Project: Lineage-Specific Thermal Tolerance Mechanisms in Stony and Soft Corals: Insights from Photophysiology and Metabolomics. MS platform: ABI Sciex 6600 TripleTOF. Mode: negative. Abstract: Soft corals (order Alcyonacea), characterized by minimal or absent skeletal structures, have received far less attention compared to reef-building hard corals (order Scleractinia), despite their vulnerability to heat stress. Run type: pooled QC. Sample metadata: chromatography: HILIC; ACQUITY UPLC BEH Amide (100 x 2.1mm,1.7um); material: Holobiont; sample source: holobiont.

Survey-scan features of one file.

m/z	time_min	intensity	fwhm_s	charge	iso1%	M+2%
230.997	3.67	9.3e5	41	-	-	-
216.982	3.67	8.4e5	15	-	-	-
106.041	3.68	1.1e7	8	-	-	-
427.354	3.68	8.6e6	3	1	25	-
113.036	3.69	2.4e6	75	-	-	-
91.030	3.70	1.3e7	50	-	-	-
191.056	3.70	1.5e6	4	-	-	-
536.336	3.70	1.0e6	3	-	-	-
121.052	3.70	7.7e5	200	-	-	-
260.078	3.71	1.7e6	38	-	-	-
240.135	3.72	1.0e6	4	-	-	-
250.120	3.72	8.8e5	6	-	-	-
201.021	3.72	7.0e5	14	-	-	-
229.131	3.74	7.1e5	3	-	-	-
399.323	3.77	4.9e6	3	1	25	-
267.074	3.77	3.3e6	16	1	12	-
196.029	3.77	1.3e6	4	-	-	-
292.104	3.78	1.3e6	4	-	-	-
114.056	3.79	9.8e5	3	-	-	-
231.062	3.79	7.4e5	5	-	-	-
465.145	3.81	1.6e6	3	-	-	-
106.041	3.83	1.0e7	7	-	-	-
187.010	3.83	2.5e6	46	1	16	-
202.987	3.83	2.3e6	33	-	-	-
266.090	3.83	8.0e5	3	-	-	-
344.999	3.83	6.8e5	15	-	-	-
103.040	3.86	2.8e6	5	-	-	-
73.041	3.86	8.0e5	184	-	-	-
93.009	3.88	7.4e6	13	-	-	-
110.036	3.88	5.9e6	188	-	-	-
215.033	3.88	1.4e6	15	-	-	-
472.234	3.89	3.3e6	3	1	30	-
152.039	3.89	2.5e6	4	1	8	-
516.224	3.89	7.6e5	3	-	-	-
199.062	3.89	7.3e5	19	-	-	-
314.065	3.90	1.3e6	5	-	-	-
150.998	3.90	1.0e6	101	-	-	-
96.045	3.90	1.0e6	66	-	-	-
181.062	3.91	1.2e6	11	-	-	-
137.072	3.91	6.7e5	7	-	-	-
80.917	3.93	8.9e5	4	-	-	-
510.320	3.94	2.0e6	6	1	25	-
78.919	3.94	1.0e6	3	-	-	-
194.906	3.94	9.0e5	7	-	-	-
197.808	3.95	1.6e7	28	-	-	-
99.020	3.95	1.1e7	5	-	-	-
199.805	3.95	7.5e6	27	-	-	-
212.057	3.95	6.4e6	13	1	11	-
112.040	3.95	4.7e6	21	-	-	-
167.035	3.95	3.2e6	12	-	-	-
160.842	3.95	3.1e6	13	-	-	-
162.839	3.95	2.9e6	32	-	-	-
240.088	3.95	2.8e6	9	-	-	-
166.015	3.95	2.8e6	14	-	-	-
191.046	3.95	1.9e6	7	-	-	-
235.073	3.95	1.7e6	9	-	-	-
213.077	3.95	1.6e6	9	-	-	-
223.073	3.95	1.5e6	17	-	-	-
237.088	3.95	1.4e6	13	-	-	-
177.031	3.95	1.3e6	9	-	-	-
390.131	3.95	1.2e6	12	-	-	-
376.115	3.95	1.2e6	13	-	-	-
308.089	3.95	1.2e6	16	-	-	-
164.836	3.95	1.0e6	17	-	-	-
151.999	3.95	9.1e5	16	-	-	-
193.816	3.95	8.0e5	12	-	-	-
423.288	3.95	7.8e5	5	-	-	-
319.070	3.95	7.6e5	11	-	-	-
243.992	3.95	6.5e5	7	-	-	-
82.041	3.96	5.8e6	23	-	-	-
242.067	3.96	1.7e6	34	-	-	-
106.041	3.97	1.0e7	13	-	-	-
99.020	3.99	1.1e7	5	-	-	-
231.062	3.99	3.0e6	3	-	-	-
152.039	3.99	2.5e6	4	-	-	-
234.040	3.99	7.4e5	11	-	-	-
256.086	4.00	1.0e7	4	1	9	4
136.991	4.00	5.8e6	5	1	7	-
181.034	4.00	2.8e6	11	1	11	-
80.965	4.00	2.4e6	4	-	-	-
239.071	4.00	2.2e6	4	-	-	-
279.003	4.00	2.0e6	5	1	15	-
294.981	4.00	1.7e6	5	-	-	-
232.042	4.00	1.5e6	5	-	-	-
356.980	4.00	1.0e6	3	-	-	-
197.013	4.00	9.6e5	4	-	-	-
259.061	4.00	9.1e5	3	-	-	-
436.992	4.00	9.1e5	5	-	-	-
191.020	4.00	8.1e5	18	-	-	-
163.051	4.00	8.0e5	26	-	-	-
156.067	4.01	1.8e6	11	-	-	-
112.015	4.02	4.3e6	15	-	-	-
140.047	4.03	6.6e5	202	-	-	-
99.020	4.07	1.1e7	3	-	-	-
151.051	4.07	1.6e6	8	-	-	-
224.057	4.07	1.2e6	24	-	-	-
337.104	4.07	7.4e5	23	-	-	-
290.115	4.07	6.6e5	19	-	-	-
195.811	4.08	1.3e7	27	-	-	-
201.802	4.08	1.5e6	27	-	-	-
